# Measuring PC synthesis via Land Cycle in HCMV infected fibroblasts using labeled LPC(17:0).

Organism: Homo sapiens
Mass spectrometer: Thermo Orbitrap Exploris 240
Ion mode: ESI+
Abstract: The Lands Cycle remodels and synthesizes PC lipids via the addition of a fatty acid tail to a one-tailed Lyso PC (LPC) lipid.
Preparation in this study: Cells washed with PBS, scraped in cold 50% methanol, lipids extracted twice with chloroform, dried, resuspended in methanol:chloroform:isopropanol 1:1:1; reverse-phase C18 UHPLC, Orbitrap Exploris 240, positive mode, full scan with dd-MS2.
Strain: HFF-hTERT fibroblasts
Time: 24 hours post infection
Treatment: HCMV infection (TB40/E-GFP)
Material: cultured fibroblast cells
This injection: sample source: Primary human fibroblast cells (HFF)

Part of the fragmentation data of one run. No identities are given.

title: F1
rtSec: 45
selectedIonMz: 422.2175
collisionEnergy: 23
MZ: [202.0655,131.8246,88.9783,314.1510,56.0789,142.9994,227.8572,247.1621]
ab: [100.0,52.1,51.5,47.5,47.2,46.5,45.6,43.8]

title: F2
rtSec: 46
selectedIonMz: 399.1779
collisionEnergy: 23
MZ: [399.1777,248.8344,242.2618,311.7517]
ab: [100.0,2.5,2.2,2.2]

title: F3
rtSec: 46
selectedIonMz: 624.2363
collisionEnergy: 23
MZ: [67.9723,151.1770,132.9885,151.8357,85.9781,129.0362,146.9389]
ab: [100.0,93.6,90.8,88.1,85.4,84.5,80.9]

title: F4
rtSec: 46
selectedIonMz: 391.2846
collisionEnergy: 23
MZ: [232.5988,143.3100,86.7766,318.9262,117.5579,51.8422,101.1788,160.2276]
ab: [100.0,95.5,92.7,83.4,81.9,79.9,77.9,75.8]

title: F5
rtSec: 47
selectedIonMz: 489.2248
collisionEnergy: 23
MZ: [489.2250,74.8727,458.8552,124.0997,423.9008,59.0883,114.8941,59.9351,384.9530]
ab: [100.0,7.2,6.9,6.7,6.6,6.5,6.2,6.1,5.9]

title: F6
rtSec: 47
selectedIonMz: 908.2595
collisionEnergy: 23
MZ: [429.0888,194.1812,355.0696,413.6848,669.0190,162.0201,696.3620,225.8122]
ab: [100.0,91.6,90.5,89.5,79.7,78.9,77.7,70.2]

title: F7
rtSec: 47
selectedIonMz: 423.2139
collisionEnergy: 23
MZ: [423.2143,203.0855,280.9925,103.8537,82.0983]
ab: [100.0,38.9,8.2,6.4,6.3]

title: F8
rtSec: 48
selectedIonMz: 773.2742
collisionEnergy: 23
MZ: [239.0946,709.7968,176.1885,149.0584,651.7795,763.6078,221.0835]
ab: [100.0,89.9,73.0,72.6,72.6,70.7,69.0]

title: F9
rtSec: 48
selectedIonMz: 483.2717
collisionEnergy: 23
MZ: [358.1376,102.0044,116.9978,375.3902,150.0898,58.9624,58.0514]
ab: [100.0,86.8,86.0,85.1,82.3,79.5,73.0]

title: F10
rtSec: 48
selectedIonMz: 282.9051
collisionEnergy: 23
MZ: [60.7822,157.2671,90.3506,87.7247,89.6336,92.0741,68.8604,63.7451,87.2860,50.0840]
ab: [100.0,96.8,92.3,90.3,84.0,83.6,79.4,75.8,74.5,72.8]

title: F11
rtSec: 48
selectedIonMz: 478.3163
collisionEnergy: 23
MZ: [420.5011,65.9972,69.9305,133.8891]
ab: [100.0,92.5,85.2,83.6]

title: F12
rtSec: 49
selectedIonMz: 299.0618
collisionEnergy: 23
MZ: [299.0624,225.1283,156.8236,61.8977,97.0196,237.8457]
ab: [100.0,47.6,38.7,38.0,37.6,37.2]

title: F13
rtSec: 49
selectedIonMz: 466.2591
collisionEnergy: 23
MZ: [124.9733,458.1883,235.9023,90.0963]
ab: [100.0,98.0,97.0,89.0]

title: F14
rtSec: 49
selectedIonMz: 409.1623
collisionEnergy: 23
MZ: [409.1605,318.7924,88.9781,321.0263,207.8748,163.0955,63.0402,73.9814,61.9123,328.0488]
ab: [100.0,26.4,26.1,25.2,23.9,22.3,20.5,20.4,19.7,19.2]

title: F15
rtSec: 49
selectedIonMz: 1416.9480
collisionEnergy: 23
MZ: [202.0887,598.3450,916.6314,494.6749,920.1564]
ab: [100.0,62.2,59.3,59.1,59.1]

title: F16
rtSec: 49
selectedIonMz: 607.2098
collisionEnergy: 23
MZ: [221.0845,202.0868,91.0248,129.9516,571.8450,264.1466,134.9188]
ab: [100.0,94.7,81.9,81.6,79.0,76.8,72.7]

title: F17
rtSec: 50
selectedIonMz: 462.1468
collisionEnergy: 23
MZ: [71.9072,76.8739,211.9994,294.1438,200.1472,328.3907]
ab: [100.0,91.4,89.3,89.3,89.0,81.1]

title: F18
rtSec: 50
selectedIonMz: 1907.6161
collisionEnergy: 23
MZ: [1114.5642,357.6378,1138.4891,826.8804,178.4772,1758.9752,162.6317,301.7293,266.6013,376.3748]
ab: [100.0,97.2,96.4,95.9,95.2,94.6,91.8,91.1,86.5,84.4]

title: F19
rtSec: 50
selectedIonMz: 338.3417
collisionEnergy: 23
MZ: [338.3420,184.0734,164.0388,62.9523,172.0648,72.8996,242.0865,101.0359,187.0972,73.0891]
ab: [100.0,20.0,19.9,18.9,18.5,17.4,16.9,16.7,16.7,15.3]

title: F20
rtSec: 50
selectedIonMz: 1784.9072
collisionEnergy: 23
MZ: [1035.7415,694.1800,333.5122,295.2285]
ab: [100.0,97.8,89.8,89.0]

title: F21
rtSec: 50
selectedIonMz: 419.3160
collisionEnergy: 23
MZ: [62.2888,108.9600,104.4003,110.8212,52.8315]
ab: [100.0,83.0,81.5,81.2,80.4]

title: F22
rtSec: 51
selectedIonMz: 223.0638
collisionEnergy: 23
MZ: [223.0636,202.0657,165.0636,207.0319,93.9390]
ab: [100.0,17.6,13.0,13.0,12.0]

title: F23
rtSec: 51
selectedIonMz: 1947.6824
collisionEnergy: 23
MZ: [155.4372,1595.6694,496.1890,201.1820,1476.8728,894.9047,209.9296,1171.6577,798.4824,409.0989]
ab: [100.0,98.1,95.8,95.2,95.1,93.3,93.1,91.5,90.7,88.6]

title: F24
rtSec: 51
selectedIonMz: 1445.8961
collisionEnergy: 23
MZ: [202.0656,231.1458,246.1516,217.1328,165.0866,418.4774,236.0198,216.0505,531.7031]
ab: [100.0,86.1,70.3,66.5,62.8,62.2,61.2,61.0,60.3]

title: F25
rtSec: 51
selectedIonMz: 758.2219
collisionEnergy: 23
MZ: [299.0617,503.1073,429.0887,359.0286,415.0359,355.0695,281.0512,239.0951,221.0844,149.0450]
ab: [100.0,61.5,59.8,40.8,37.7,37.6,32.4,24.5,14.8,14.1]

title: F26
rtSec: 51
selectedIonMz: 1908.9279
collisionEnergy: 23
MZ: [1663.6642,1274.9664,860.0133,255.0038,151.4693]
ab: [100.0,97.5,88.4,83.3,75.2]

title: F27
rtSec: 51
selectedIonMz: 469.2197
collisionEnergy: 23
MZ: [469.2195,202.0657,76.9920,227.0370,110.8588,54.0681,223.8750]
ab: [100.0,57.1,33.2,30.2,29.3,27.6,26.8]

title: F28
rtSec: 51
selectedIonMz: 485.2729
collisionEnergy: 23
MZ: [59.8170,80.5863,52.6082,106.1815,143.5316,152.7520,86.0163,51.6216,79.7038,69.8221]
ab: [100.0,96.3,93.6,93.4,93.2,93.0,89.4,89.2,89.0,86.9]

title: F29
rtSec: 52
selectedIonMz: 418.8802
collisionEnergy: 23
MZ: [275.1003,69.0099,317.8746,320.3636,146.0893,61.9583]
ab: [100.0,99.8,94.8,94.5,88.7,88.6]

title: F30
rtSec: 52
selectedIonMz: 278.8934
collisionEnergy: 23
MZ: [132.9699,50.9835,89.1033,191.2455]
ab: [100.0,96.8,95.9,88.8]

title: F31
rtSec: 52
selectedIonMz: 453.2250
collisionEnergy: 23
MZ: [453.2254,334.9887,419.9101,105.0609,193.1812,180.8134,269.0099,159.9002,71.9907,113.0264]
ab: [100.0,27.1,26.9,26.6,26.2,25.9,25.9,25.6,25.4,25.2]

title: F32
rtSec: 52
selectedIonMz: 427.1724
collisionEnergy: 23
MZ: [427.1737,346.3752,356.4153,275.2428]
ab: [100.0,16.9,15.9,14.6]

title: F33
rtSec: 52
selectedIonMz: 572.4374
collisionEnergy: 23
MZ: [202.0655,190.2166,208.2379,412.3480,149.8113,164.8886,288.8430,203.1872]
ab: [100.0,63.4,61.1,56.9,55.7,54.5,52.9,51.3]

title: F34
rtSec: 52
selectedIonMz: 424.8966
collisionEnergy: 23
MZ: [125.1505,133.1419,247.2106]
ab: [100.0,98.6,92.4]

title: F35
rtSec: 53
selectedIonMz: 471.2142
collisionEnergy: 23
MZ: [471.2141,203.0850,70.9558,69.0423,163.8911,223.9957]
ab: [100.0,70.1,14.6,13.8,13.6,13.1]

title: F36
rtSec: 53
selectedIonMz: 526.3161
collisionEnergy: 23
MZ: [422.8930,375.7003,469.7968,166.8086,204.1906,89.9033,64.9666]
ab: [100.0,92.3,86.1,84.6,83.5,78.8,76.7]

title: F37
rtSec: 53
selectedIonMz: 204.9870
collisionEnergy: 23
MZ: [204.9873,203.0853,88.9782,60.0310,62.9983]
ab: [100.0,51.6,19.8,12.1,9.6]

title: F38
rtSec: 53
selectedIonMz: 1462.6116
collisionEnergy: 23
MZ: [1423.4510,440.7975,1103.2242,730.9346,1086.1602,658.9213,1084.1199,241.9818]
ab: [100.0,80.1,76.6,74.6,67.0,66.3,65.9,60.9]

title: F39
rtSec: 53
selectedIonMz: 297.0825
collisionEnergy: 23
MZ: [119.1133,164.9835,103.9510,62.9017]
ab: [100.0,89.2,76.4,75.7]

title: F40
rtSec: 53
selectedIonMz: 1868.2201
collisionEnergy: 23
MZ: [630.1215,1300.2980,309.0329,179.7290,246.1378,1489.3279,1095.1329,170.0670]
ab: [100.0,98.8,98.1,94.1,92.4,90.2,86.2,84.8]

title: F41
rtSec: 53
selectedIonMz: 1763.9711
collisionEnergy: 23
MZ: [202.0656,360.5051,1577.0179,789.3647,329.2640,504.5824,1411.7355,585.2711,151.2134,336.1012]
ab: [100.0,71.8,71.5,71.1,67.1,66.4,65.4,60.5,60.4,59.4]

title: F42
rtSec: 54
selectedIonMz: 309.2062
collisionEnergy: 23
MZ: [202.0656,207.1828,292.6838,104.8738,167.0706,217.9537,257.1002,236.7332,284.1950]
ab: [100.0,59.2,58.2,56.1,55.3,54.6,54.1,53.1,52.7]

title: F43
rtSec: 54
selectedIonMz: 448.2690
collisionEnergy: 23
MZ: [115.4393,192.2476,109.2157,50.1923,89.8002,127.8751,194.0257]
ab: [100.0,90.5,90.1,82.3,81.1,75.8,72.2]

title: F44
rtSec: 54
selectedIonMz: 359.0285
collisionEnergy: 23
MZ: [66.9762,53.9732,127.9853,115.0629,347.0345,352.6648,103.0230,55.9849,55.0502]
ab: [100.0,98.7,94.2,92.7,90.1,88.1,86.5,85.6,82.4]

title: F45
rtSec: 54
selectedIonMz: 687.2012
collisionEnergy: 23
MZ: [431.0863,432.0856,430.0889,356.0711,358.0691,429.0897,361.0281,355.0695,299.0609,360.0283]
ab: [100.0,92.5,49.1,45.0,37.9,34.8,30.2,22.3,21.0,20.9]

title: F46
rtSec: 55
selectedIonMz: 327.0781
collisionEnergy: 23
MZ: [327.0779,97.4145,100.6003,258.5209,69.8151,212.7038,81.8191,93.8186,103.3717,118.2828]
ab: [100.0,28.5,27.2,26.8,26.4,25.4,25.0,24.9,24.8,24.3]

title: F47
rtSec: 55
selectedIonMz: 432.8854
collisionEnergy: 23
MZ: [345.2822,373.3737,131.9563,58.0829]
ab: [100.0,82.2,78.0,77.9]

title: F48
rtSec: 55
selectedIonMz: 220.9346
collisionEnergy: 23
MZ: [90.9767,88.9784,67.9917,75.9989,176.1318]
ab: [100.0,41.8,34.3,33.5,33.5]

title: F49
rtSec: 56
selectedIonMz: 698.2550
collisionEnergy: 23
MZ: [369.1234,239.0945,295.1034,221.0852,442.1290,80.9479,213.0529,77.9724,79.0868,279.8286]
ab: [100.0,94.9,84.4,61.5,43.5,43.0,38.5,37.7,37.1,36.4]

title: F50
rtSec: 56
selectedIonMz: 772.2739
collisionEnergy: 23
MZ: [369.1248,466.1285,765.3906,219.2348,702.7715,556.6057,525.5895,458.2502,655.4809]
ab: [100.0,89.8,87.8,79.3,77.5,75.5,72.6,72.3,67.9]

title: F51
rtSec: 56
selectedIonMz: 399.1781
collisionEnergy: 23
MZ: [399.1775,51.9085,255.0560,80.9670]
ab: [100.0,2.5,2.4,2.3]

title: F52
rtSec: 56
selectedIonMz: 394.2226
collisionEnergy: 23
MZ: [108.0857,251.1753,123.9562,157.1177,65.0229]
ab: [100.0,92.5,90.9,90.3,87.0]

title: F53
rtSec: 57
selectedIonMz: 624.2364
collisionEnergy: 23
MZ: [295.1034,398.1861,66.8914,357.3154,70.9766,86.0697,505.2961,189.2024,256.0271]
ab: [100.0,70.6,64.3,63.3,61.6,61.5,60.9,55.9,55.2]

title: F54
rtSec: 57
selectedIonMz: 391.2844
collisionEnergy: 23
MZ: [148.8865,89.9064,186.9186,195.9638,89.9365,121.1057,155.0744,336.6613]
ab: [100.0,93.3,86.4,81.1,80.3,79.4,78.2,75.6]

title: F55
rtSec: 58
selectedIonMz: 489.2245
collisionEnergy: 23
MZ: [489.2263,398.4453,440.0296,102.8810,320.8629,103.0972,303.6801,57.9407,58.0849]
ab: [100.0,8.6,8.5,8.0,7.4,7.3,6.8,6.8,6.6]

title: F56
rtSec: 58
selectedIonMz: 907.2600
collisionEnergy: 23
MZ: [431.0891,165.9908,754.3891,410.3853,852.6526,851.4954,638.2900,845.0761,313.1038,409.8154]
ab: [100.0,97.5,94.8,94.7,90.0,89.8,85.0,81.6,80.8,73.5]

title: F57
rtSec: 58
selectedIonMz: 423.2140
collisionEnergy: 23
MZ: [423.2141,66.1149,55.7458,143.5501,87.7977,57.1478,54.6486]
ab: [100.0,7.4,6.9,6.7,6.7,6.5,6.5]

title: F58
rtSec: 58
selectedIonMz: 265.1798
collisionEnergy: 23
MZ: [265.1803,148.0966,102.9967,156.1422,70.0848]
ab: [100.0,34.5,30.6,27.8,24.9]

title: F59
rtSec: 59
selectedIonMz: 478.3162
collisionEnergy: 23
MZ: [55.9204,419.9703,431.0428,86.9345]
ab: [100.0,84.3,83.3,70.5]

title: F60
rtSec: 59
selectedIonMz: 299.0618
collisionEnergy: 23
MZ: [299.0614,225.1271,58.2474,92.1494,64.8507,85.2675,121.4544,79.7920,189.7412]
ab: [100.0,40.2,36.6,35.4,34.1,33.9,32.6,32.5,32.5]

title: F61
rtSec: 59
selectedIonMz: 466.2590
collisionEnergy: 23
MZ: [205.9348,132.1164,55.9383,335.3891]
ab: [100.0,96.3,95.5,93.1]

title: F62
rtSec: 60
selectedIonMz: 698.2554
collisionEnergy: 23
MZ: [79.0954,104.0784,621.0263,458.3438,344.7198,155.8895,295.8086,546.2138]
ab: [100.0,99.8,96.7,92.8,85.5,83.5,78.0,73.1]

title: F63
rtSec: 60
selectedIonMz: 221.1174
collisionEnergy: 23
MZ: [221.1172,90.9767,133.1012,113.8663,184.9567]
ab: [100.0,20.0,5.2,5.0,4.8]

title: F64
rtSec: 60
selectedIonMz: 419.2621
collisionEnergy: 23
MZ: [193.1448,93.7742,134.4874,65.5939,189.4531,71.4262,55.8231,60.4797,70.9818,88.4754]
ab: [100.0,98.8,92.0,91.3,91.0,89.0,88.9,88.4,87.4,85.3]

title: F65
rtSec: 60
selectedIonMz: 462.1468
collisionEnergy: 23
MZ: [99.9469,139.0928,335.9717,331.3692]
ab: [100.0,93.4,90.2,83.0]

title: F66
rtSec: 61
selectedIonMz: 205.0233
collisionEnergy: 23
MZ: [205.0229,88.9781]
ab: [100.0,11.8]

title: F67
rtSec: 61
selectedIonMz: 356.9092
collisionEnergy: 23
MZ: [287.0075,183.9558,165.9744,229.2820,51.0498,178.8601,173.9346]
ab: [100.0,91.7,85.9,85.8,83.5,80.0,76.7]

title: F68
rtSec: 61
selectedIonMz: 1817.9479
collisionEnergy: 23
MZ: [202.0887,456.0818,655.5969,996.1946,168.0481,165.1552,842.5303,228.4127,1464.1772,1419.4487]
ab: [100.0,64.0,60.4,58.8,58.8,56.2,56.1,54.4,54.2,53.5]

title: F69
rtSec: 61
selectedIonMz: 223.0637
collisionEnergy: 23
MZ: [223.0636,71.6922,216.6483,73.7322,67.7412,80.7300,81.4824,131.3439,105.7543,116.5298]
ab: [100.0,11.3,10.1,10.0,9.9,9.8,9.6,9.0,9.0,8.8]

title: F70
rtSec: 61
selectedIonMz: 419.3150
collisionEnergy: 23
MZ: [196.9417,138.0925,70.9377,134.8717,74.9211,130.9229]
ab: [100.0,98.1,91.8,90.1,83.6,80.3]

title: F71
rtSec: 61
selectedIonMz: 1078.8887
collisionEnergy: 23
MZ: [256.8761,720.2144,350.7885,980.8930,607.2301,197.8097,465.4933,533.0956,282.2746]
ab: [100.0,99.1,95.6,95.2,92.5,92.0,89.0,86.2,81.2]

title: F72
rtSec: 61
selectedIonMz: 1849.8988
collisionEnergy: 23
MZ: [159.2311,1258.4225,781.2402,161.2419,215.5364]
ab: [100.0,99.7,93.7,85.7,81.5]

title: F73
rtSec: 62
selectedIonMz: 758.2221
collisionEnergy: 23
MZ: [299.0617,429.0883,503.1069,415.0367,355.0702,281.0510,359.0290,239.0948,221.0851,167.0557]
ab: [100.0,67.8,50.3,46.9,41.2,36.2,35.7,18.0,12.8,10.0]

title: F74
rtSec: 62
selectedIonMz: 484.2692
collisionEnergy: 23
MZ: [484.2740,205.9107,89.0987,179.0250,153.8379,294.9977,144.0554]
ab: [100.0,43.3,38.7,36.7,35.6,35.6,35.0]

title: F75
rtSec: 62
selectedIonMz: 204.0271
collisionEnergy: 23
MZ: [204.0269,202.0657,88.9782,96.0405,107.9766,105.9255]
ab: [100.0,20.4,12.3,11.6,11.2,10.5]

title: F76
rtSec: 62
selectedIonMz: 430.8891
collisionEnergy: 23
MZ: [361.0267,286.2984,398.1435,152.9233,165.0372]
ab: [100.0,55.5,54.0,48.6,48.2]

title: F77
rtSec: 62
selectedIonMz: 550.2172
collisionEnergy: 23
MZ: [334.8325,58.9582,370.4378,308.1684,216.2010,438.4879]
ab: [100.0,91.1,89.8,87.4,85.1,78.8]

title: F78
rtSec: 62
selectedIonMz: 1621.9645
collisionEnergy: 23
MZ: [1621.9594,367.6507,418.6133,316.0818,660.1909,235.4611]
ab: [100.0,27.1,25.0,23.5,22.0,21.4]

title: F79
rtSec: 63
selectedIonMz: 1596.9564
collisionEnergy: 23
MZ: [532.3994,280.6617,415.6760,690.6821,279.2022,196.3998,279.2237,185.3802,247.9756,267.4952]
ab: [100.0,90.1,82.8,82.8,82.5,79.4,78.7,76.7,73.1,71.8]

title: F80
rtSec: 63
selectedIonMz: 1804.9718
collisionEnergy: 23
MZ: [698.2780,307.5607,1280.5889,1457.6387,1071.6732,184.7111,154.4872,312.5133,231.4612]
ab: [100.0,99.5,94.6,94.4,94.2,90.7,87.7,87.1,83.5]

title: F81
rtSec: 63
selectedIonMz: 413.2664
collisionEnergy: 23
MZ: [413.2662,163.0676,50.0485,309.3706,88.9780,356.8657,362.1340,206.8276,144.0014,111.8572]
ab: [100.0,20.1,17.9,16.9,16.8,16.2,15.0,14.9,14.9,14.6]

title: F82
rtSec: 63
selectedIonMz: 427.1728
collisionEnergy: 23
MZ: [427.1743,64.0398,157.1202,98.0152,339.3138,155.8109,156.0625,102.9405,218.1008]
ab: [100.0,20.3,19.3,18.8,18.5,18.2,18.1,17.9,17.0]

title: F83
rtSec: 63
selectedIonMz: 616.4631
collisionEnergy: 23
MZ: [395.7319,201.7752,499.7925,132.0973,160.1418,206.8348,441.1331,408.6671,299.0888,133.1047]
ab: [100.0,98.8,95.2,94.7,93.2,89.9,89.8,82.8,81.4,80.7]

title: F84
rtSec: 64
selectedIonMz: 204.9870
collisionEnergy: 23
MZ: [204.9871,88.9781,159.1844,53.0083,160.1679]
ab: [100.0,19.0,10.5,9.9,9.8]

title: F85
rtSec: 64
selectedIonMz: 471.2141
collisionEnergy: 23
MZ: [471.2149,55.0458,239.0044,228.9359,328.2411,61.0082,113.0043,154.9517]
ab: [100.0,29.0,28.8,25.8,24.4,23.5,21.7,20.9]

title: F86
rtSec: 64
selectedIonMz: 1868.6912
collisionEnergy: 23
MZ: [259.3927,692.9144,160.4257,674.4404,738.9106,176.1338,932.5850,251.5511,156.1760,222.0802]
ab: [100.0,87.5,81.8,79.6,79.1,77.8,74.7,73.5,73.2,72.4]

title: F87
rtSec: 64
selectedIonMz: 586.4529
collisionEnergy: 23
MZ: [203.0855,419.7810,109.9383,339.3248,177.1124]
ab: [100.0,22.3,20.4,19.9,19.0]

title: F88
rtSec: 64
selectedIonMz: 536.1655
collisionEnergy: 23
MZ: [299.0608,415.0382,503.1051,281.0516,156.9864,72.0113,526.8480,114.1166,127.9476]
ab: [100.0,35.2,28.3,25.9,21.1,20.6,19.1,18.7,18.0]

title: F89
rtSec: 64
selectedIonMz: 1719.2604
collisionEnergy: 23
MZ: [307.3475,1163.3717,930.7178,1226.3490,1005.2546,868.7133,509.5008,1003.5319,506.3408,745.8340]
ab: [100.0,98.4,95.5,92.9,91.2,90.5,88.0,88.0,87.4,86.5]

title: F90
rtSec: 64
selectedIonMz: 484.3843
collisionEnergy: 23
MZ: [81.0826,220.0319,133.9568,89.9572]
ab: [100.0,95.8,92.7,88.5]

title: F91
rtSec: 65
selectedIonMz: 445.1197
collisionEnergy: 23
MZ: [359.0291,429.0900,341.0186,176.0671,86.0863,82.9676,422.3441,84.9698]
ab: [100.0,49.0,45.7,38.5,34.7,34.0,33.8,30.8]

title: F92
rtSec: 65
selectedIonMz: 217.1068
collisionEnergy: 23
MZ: [217.1064,155.0702,166.0885,71.0362,125.8923,116.0280]
ab: [100.0,46.8,17.3,16.3,16.2,15.6]

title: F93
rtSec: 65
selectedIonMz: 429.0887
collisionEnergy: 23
MZ: [360.0289,342.0176,105.9617,142.8714,184.1652,105.0773]
ab: [100.0,63.3,33.6,32.6,30.4,26.7]

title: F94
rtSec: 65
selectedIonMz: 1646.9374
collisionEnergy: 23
MZ: [1385.0614,1632.3927,573.7447,640.5981,151.3036,655.1207,156.2794,287.9796]
ab: [100.0,99.2,90.5,86.0,81.2,80.9,79.1,79.1]

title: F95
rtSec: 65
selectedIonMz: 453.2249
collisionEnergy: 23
MZ: [453.2243,83.9535,59.8933,361.7082,154.0100]
ab: [100.0,30.5,29.8,28.9,28.3]

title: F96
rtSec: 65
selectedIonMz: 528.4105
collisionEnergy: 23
MZ: [59.8975,222.1075,294.9890,326.1556,244.0289,72.0925,292.2094,74.0900]
ab: [100.0,96.4,91.5,88.8,86.6,86.1,84.1,80.7]

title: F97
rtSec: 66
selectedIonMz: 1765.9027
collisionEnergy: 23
MZ: [806.7382,384.1934,241.0334,402.6087,958.8577,320.3386,234.6217,303.8243,874.1827,288.9368]
ab: [100.0,81.4,81.1,79.1,76.1,75.9,75.4,74.2,74.0,71.3]

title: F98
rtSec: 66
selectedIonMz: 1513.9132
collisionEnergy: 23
MZ: [1325.5084,841.0510,1302.7269,1467.2811,1445.0922,774.3481,869.9894,449.4536,1233.7593,305.7594]
ab: [100.0,95.9,94.5,89.8,88.9,84.4,82.0,79.0,76.8,76.1]

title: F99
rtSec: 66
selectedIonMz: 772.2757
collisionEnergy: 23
MZ: [80.9479,495.0745,258.0111,432.1504,716.9044,81.9164,136.9176,161.9996,204.2396,268.8347]
ab: [100.0,79.2,77.1,76.6,76.3,75.2,70.9,70.8,68.7,68.5]

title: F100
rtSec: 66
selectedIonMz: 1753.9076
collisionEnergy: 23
MZ: [639.2150,742.7954,373.1254,212.0881,367.5136]
ab: [100.0,98.6,84.9,81.2,78.8]
